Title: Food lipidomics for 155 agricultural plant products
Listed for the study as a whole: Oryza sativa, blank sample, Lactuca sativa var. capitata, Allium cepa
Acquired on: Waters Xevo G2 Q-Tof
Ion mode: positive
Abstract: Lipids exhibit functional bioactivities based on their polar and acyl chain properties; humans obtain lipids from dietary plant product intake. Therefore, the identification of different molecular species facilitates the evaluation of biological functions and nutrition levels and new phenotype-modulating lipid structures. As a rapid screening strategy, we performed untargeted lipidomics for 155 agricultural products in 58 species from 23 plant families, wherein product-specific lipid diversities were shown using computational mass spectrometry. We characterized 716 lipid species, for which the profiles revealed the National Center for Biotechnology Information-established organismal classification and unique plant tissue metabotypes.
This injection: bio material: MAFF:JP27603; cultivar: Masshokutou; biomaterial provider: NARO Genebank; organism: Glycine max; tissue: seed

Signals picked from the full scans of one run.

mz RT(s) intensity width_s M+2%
989.654 517 5.9e3 10 -
1028.879 517 4.1e3 11 27
860.768 519 5.1e4 10 18
968.820 519 4.9e3 13 -
919.710 519 3.1e3 10 -
924.799 521 1.5e5 8 24
822.751 521 3.7e4 8 -
886.783 523 2.8e5 9 21
391.282 523 2.9e3 15 -
848.768 525 3.3e6 9 17
889.795 525 7.5e4 9 -
912.798 525 4.4e4 9 -
576.505 525 2.4e3 9 -
874.784 530 5.1e6 9 21
875.148 530 1.3e5 11 -
876.139 530 1.1e5 9 -
875.666 530 9.1e4 9 -
915.811 530 7.9e4 9 21
874.547 530 1.4e4 15 -
879.790 530 1.1e4 13 -
990.864 530 6.4e3 7 -
963.654 530 3.7e3 9 -
601.519 532 2.8e3 13 -
836.764 534 3.0e3 15 -
900.109 534 3.0e3 9 -
900.800 536 5.2e6 13 23
901.168 536 1.4e5 9 64
901.682 536 9.2e4 8 -
941.826 536 9.1e4 11 21
901.939 536 6.4e4 9 -
904.146 536 3.8e4 9 -
903.401 536 3.2e4 9 -
902.415 536 3.0e4 9 -
904.385 536 1.9e4 11 -
905.130 536 3.5e3 9 -
884.758 536 3.4e3 15 -
1016.884 538 6.5e3 17 -
970.840 538 3.9e3 13 -
1030.900 538 3.9e3 15 -
992.679 538 3.2e3 15 -
971.841 541 3.9e3 9 -
862.784 543 8.1e4 11 20
872.770 543 2.7e3 9 -
888.798 545 2.9e5 8 21
824.768 545 2.0e4 6 -
968.847 545 5.5e3 15 -
938.817 545 4.5e3 11 -
391.282 545 3.4e3 11 -
850.782 547 1.7e6 8 17
926.814 547 2.5e5 13 23
914.813 547 5.4e4 8 -
851.681 547 1.7e4 6 -
876.799 551 3.9e6 11 18
917.825 551 7.3e4 11 20
879.134 551 3.3e4 7 -
877.043 551 6.1e3 11 -
881.806 551 6.0e3 15 -
879.367 551 4.0e3 7 -
1006.893 551 4.0e3 13 -
992.883 553 5.9e3 11 -
877.696 556 3.1e4 15 -
603.534 556 4.8e3 13 -
902.815 558 4.1e6 11 20
903.704 558 6.0e4 11 -
903.914 558 1.9e4 11 -
903.060 558 8.9e3 8 -
991.682 558 3.1e3 11 -
903.185 560 8.8e4 11 56
943.840 560 7.8e4 13 22
904.927 560 5.6e4 8 -
902.957 560 2.3e4 11 -
952.829 560 1.4e4 8 29
906.163 560 1.4e4 8 -
1018.898 560 6.7e3 13 28
993.689 560 5.6e3 11 -
1032.916 560 3.5e3 13 26
972.861 562 4.3e3 21 47
958.863 562 2.5e3 34 -
864.798 564 4.2e4 9 19
940.831 564 2.6e4 9 28
907.765 564 5.7e3 8 -
923.745 564 3.2e3 11 -
872.763 566 2.7e3 25 -
928.830 568 7.5e5 8 22
890.814 568 1.1e5 10 21
969.856 568 2.4e4 12 27
998.866 568 2.6e3 10 -
930.724 568 2.5e3 10 -
933.789 570 9.6e3 8 -
916.829 572 4.0e4 10 27
706.649 572 6.1e3 8 -
692.633 572 4.6e3 6 -
849.753 572 3.4e3 12 -
852.798 574 2.0e4 8 -
883.769 574 7.2e3 10 -
966.848 574 6.0e3 8 29
994.894 576 4.2e3 10 -
996.877 576 3.6e3 10 -
898.793 576 3.4e3 38 -
1008.905 576 2.4e3 8 -
878.815 578 1.4e6 8 18
954.846 578 2.2e5 8 23
919.840 578 3.7e4 14 -
995.886 578 6.6e3 8 -
694.649 581 1.6e4 15 13
904.832 583 2.3e6 11 18
945.858 583 5.7e4 11 22
905.727 583 2.8e4 11 -
905.159 583 8.1e3 9 -
905.986 583 7.5e3 8 -
1020.912 583 5.7e3 13 -
904.537 583 3.1e3 13 -
605.546 583 2.5e3 9 -
942.847 585 5.0e4 11 24
925.766 585 2.6e3 11 -
909.789 587 6.2e3 10 -
974.871 587 4.4e3 12 41
980.863 589 1.2e4 14 23
930.848 591 6.1e5 10 21
971.876 591 2.1e4 10 28
951.774 591 3.8e3 10 -
896.768 591 3.0e3 27 -
1046.930 591 2.5e3 8 -
892.830 593 1.8e4 10 -
935.805 593 1.0e4 12 -
968.861 595 3.5e4 10 29
898.780 597 4.9e3 21 -
872.772 597 4.0e3 14 -
874.790 597 3.4e3 18 -
897.769 597 3.3e3 22 -
956.862 599 6.1e5 9 23
997.889 599 2.2e4 13 16
961.819 599 1.4e4 11 19
977.790 599 5.5e3 9 -
918.845 602 4.9e4 9 20
880.830 604 8.7e3 7 -
944.861 606 5.9e4 9 24
927.770 606 2.9e3 10 -
906.846 608 4.8e5 8 20
947.873 608 1.8e4 12 27
911.803 608 9.2e3 8 17
1024.909 608 3.1e3 6 -
976.887 608 3.0e3 10 -
982.877 610 7.3e4 8 26
970.877 614 8.3e4 10 27
1011.904 614 3.0e3 6 -
932.861 616 4.8e5 10 22
937.816 616 9.6e3 10 28
953.789 616 4.5e3 10 -
1048.941 618 2.4e3 14 -
958.875 620 5.5e5 8 23
1000.906 620 1.5e4 9 -
1028.929 620 2.7e3 14 -
1074.969 620 2.6e3 11 -
999.901 622 1.3e4 13 -
963.831 622 1.1e4 7 -
965.828 622 2.5e3 9 -
920.856 624 2.0e4 8 17
979.801 624 3.2e3 12 43
997.894 625 5.6e3 9 -
984.890 629 1.6e5 8 27
989.848 629 8.1e3 7 19
1025.916 629 7.9e3 8 -
1005.821 629 3.5e3 10 -
946.876 632 6.1e4 10 22
898.784 632 3.3e3 15 -
392.288 634 2.4e3 57 -
972.893 635 6.3e4 7 27
908.862 635 4.6e3 7 16
1013.919 635 3.8e3 10 36
934.879 639 1.8e5 7 23
975.906 639 1.1e4 9 24
937.883 639 9.0e3 10 -
939.838 639 7.5e3 9 26
1010.912 640 7.4e3 9 13
998.911 644 1.5e4 7 27
960.894 645 2.2e5 11 25
1001.922 645 1.0e4 11 31
965.846 645 9.3e3 12 22
981.827 645 3.3e3 10 28
965.853 647 9.4e3 13 22
986.910 651 1.2e5 8 26
991.869 652 6.6e3 6 24
1027.936 652 6.0e3 8 27
1007.835 652 2.9e3 5 -
948.893 655 2.4e4 7 23
392.286 659 2.4e3 14 -
1012.925 660 1.0e4 8 30
419.315 660 3.8e3 72 -
974.909 661 2.8e4 11 25
1015.943 662 3.1e3 7 30
898.784 664 3.5e3 8 -
900.797 664 3.3e3 15 -
874.787 664 2.5e3 8 -
896.770 664 2.4e3 11 -
1000.924 667 1.2e4 7 38
228.196 667 2.4e3 29 -
1003.935 670 5.0e3 10 -
967.866 670 5.0e3 9 23
962.909 671 6.3e4 9 26
991.938 674 3.9e3 11 -
988.925 676 5.2e4 11 28
993.884 676 4.6e3 10 -
1029.951 677 4.2e3 10 -
1030.958 679 3.4e3 9 -
1014.941 685 9.3e3 8 -
170.129 686 3.1e3 115 -
898.784 686 3.2e3 2 -
896.767 686 3.0e3 2 -
900.797 686 3.0e3 4 -
902.814 686 2.4e3 1 -
977.928 688 5.4e3 7 -
976.925 689 9.0e3 8 -
900.798 690 2.6e3 3 -
419.314 691 4.6e3 18 -
1002.940 695 5.8e3 10 32
990.939 707 1.1e4 9 28
121.123 710 3.2e3 223 -
392.287 710 2.8e3 53 -
1016.954 713 4.5e3 11 -
900.803 714 3.2e3 2 -
876.797 714 2.7e3 1 -
1017.958 716 3.1e3 8 -
1195.126 719 4.5e3 8 -
279.159 721 2.4e3 16 -
391.283 725 9.9e3 172 -
228.196 725 2.7e3 22 -
170.128 725 2.6e3 3 -
419.315 728 5.0e3 41 -
427.374 733 2.4e3 4 -
900.799 734 2.4e3 6 -
170.131 746 2.6e3 3 -
392.286 749 2.5e3 21 -
228.196 749 2.8e3 29 -
419.311 751 4.8e3 2 -
419.315 755 4.2e3 11 -
147.931 761 2.6e3 30 -
391.287 772 3.2e3 2 -
146.983 783 3.0e3 2 -
144.983 793 1.3e4 42 -
146.981 798 5.8e3 31 -
227.128 804 2.5e3 16 -
227.129 817 3.2e3 13 -
227.128 840 2.7e3 26 -
169.087 846 2.7e3 56 -
211.132 850 2.5e3 9 -
227.129 853 2.8e3 9 -
